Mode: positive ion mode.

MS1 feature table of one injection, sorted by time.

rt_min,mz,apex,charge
13.01,140.958,2.9e1,-
13.02,100.506,6.2e1,-
13.02,101.510,1.5e1,-
13.02,101.007,1.3e1,-
13.03,497.303,8.8e0,-
13.04,335.273,1.8e1,-
13.04,100.009,1.6e1,-
13.05,108.022,1.2e1,-
13.05,511.385,7.1e0,-
13.05,285.914,5.1e0,-
13.05,183.150,5.1e0,-
13.05,469.373,5.1e0,-
13.06,151.971,1.4e1,-
13.06,155.968,1.1e1,-
13.06,289.878,3.0e0,-
13.06,243.890,2.7e1,-
13.06,159.962,8.1e0,-
13.07,167.993,1.2e1,-
13.08,895.498,2.6e1,-
13.08,137.956,1.2e1,-
13.08,100.960,9.1e0,-
13.08,464.286,4.5e0,-
13.09,580.566,1.0e1,-
13.10,128.956,2.4e1,-
13.10,178.998,1.7e1,-
13.10,112.962,1.2e1,-
13.10,242.878,9.1e0,-
13.11,101.070,2.0e1,-
13.11,164.000,6.4e0,-
13.12,546.387,1.4e1,-
13.12,571.509,9.1e0,-
13.12,165.985,4.4e1,-
13.12,137.965,2.7e1,-
13.12,101.957,5.1e0,-
13.13,139.991,1.0e2,-
13.13,140.957,3.8e1,-
13.14,143.963,6.0e1,-
13.15,540.538,5.1e0,-
13.16,158.966,5.2e1,-
13.16,151.973,1.2e1,-
13.17,114.016,1.0e1,-
13.17,101.505,1.0e1,-
13.17,295.906,9.1e0,-
13.17,241.882,3.0e1,-
13.17,125.968,2.4e1,-
13.18,182.969,1.0e2,-
13.18,143.961,5.5e1,-
13.19,531.391,5.1e1,-
13.19,243.888,3.7e1,-
13.19,128.953,2.9e1,-
13.20,137.964,2.2e1,-
13.21,570.454,1.9e1,-
13.21,279.206,1.3e1,-
13.21,354.271,4.1e0,-
13.22,590.394,9.1e0,-
13.22,550.578,5.1e0,-
13.23,101.008,1.0e1,-
13.23,112.517,3.6e1,-
13.23,144.990,1.8e1,-
13.23,108.022,1.5e1,-
13.24,335.267,2.2e1,-
13.24,108.965,2.1e1,-
13.24,100.003,9.7e0,-
13.25,178.996,2.1e1,-
13.25,242.905,5.1e0,-
13.27,186.972,5.2e1,-
13.27,137.970,2.9e1,-
13.27,553.413,2.1e1,-
13.27,117.959,1.8e1,-
13.28,184.990,7.8e1,-
13.28,111.521,6.7e1,-
13.28,140.995,4.1e1,-
13.28,532.393,1.3e1,-
13.28,256.919,1.3e1,-
13.28,100.959,9.0e0,-
13.28,112.975,7.2e0,-
13.29,130.970,1.7e1,-
13.30,143.966,7.8e1,-
13.30,111.925,4.1e0,-
13.30,215.889,4.1e0,-
13.31,450.396,7.1e0,-
13.32,488.398,1.3e1,-
13.32,385.287,9.1e0,-
13.33,139.989,9.7e1,-
13.33,101.014,7.5e0,-
13.34,128.957,1.9e1,-
13.34,108.962,1.7e1,-
13.34,100.956,1.2e1,-
13.34,180.968,9.1e0,-
13.34,165.988,4.8e1,-
13.34,584.448,1.1e1,-
13.35,223.992,6.1e1,-
13.35,100.013,2.2e1,-
13.36,143.959,6.2e1,-
13.36,110.017,4.6e1,-
13.36,126.969,1.6e1,-
13.36,633.170,6.0e0,-
13.36,130.959,5.1e0,-
13.37,488.341,1.1e1,-
13.38,531.265,7.0e1,-
